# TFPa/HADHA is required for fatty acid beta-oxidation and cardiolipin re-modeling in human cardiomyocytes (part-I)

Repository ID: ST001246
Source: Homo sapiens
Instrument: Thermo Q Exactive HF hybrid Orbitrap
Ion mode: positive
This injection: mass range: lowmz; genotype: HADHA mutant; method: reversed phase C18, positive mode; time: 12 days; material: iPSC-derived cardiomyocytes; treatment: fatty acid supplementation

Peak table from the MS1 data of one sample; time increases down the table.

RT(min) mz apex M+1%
0.63 393.2856 2.7e5 -
0.64 269.2019 6.0e5 -
0.64 325.2201 4.7e5 -
0.66 144.9820 3.4e5 -
0.66 446.2528 2.3e6 -
0.66 458.2528 1.8e6 -
0.66 474.2607 1.2e6 -
0.66 484.2525 9.3e5 -
0.67 211.6065 2.5e6 -
0.67 133.0652 2.1e6 -
0.67 279.1222 1.9e6 -
0.67 211.6125 1.4e6 -
0.67 120.0891 1.3e6 -
0.67 211.8578 1.1e6 -
0.67 610.3738 6.7e5 -
0.68 263.1275 1.2e6 -
0.68 878.5774 1.0e6 -
0.68 304.2107 8.4e5 -
0.68 299.1486 2.7e6 -
0.68 473.2640 1.8e6 -
0.69 474.2843 2.0e6 -
0.70 501.2957 5.1e5 -
0.71 363.2616 8.6e5 -
0.71 570.3168 7.4e5 -
0.71 289.2928 6.6e5 -
0.71 600.2615 4.2e5 -
0.72 214.2526 1.2e6 -
0.72 148.0603 1.1e6 -
0.72 230.1400 5.3e5 -
0.72 308.0909 4.7e5 -
0.73 149.0232 2.8e6 -
0.73 241.1730 1.8e6 -
0.73 184.0733 4.8e5 -
0.73 462.2485 4.8e5 -
0.73 490.2797 4.3e5 -
0.73 227.2003 4.0e5 -
0.73 413.1953 3.6e5 -
0.73 130.0498 2.9e5 -
0.73 652.0525 2.2e5 -
0.74 402.2270 1.9e6 33
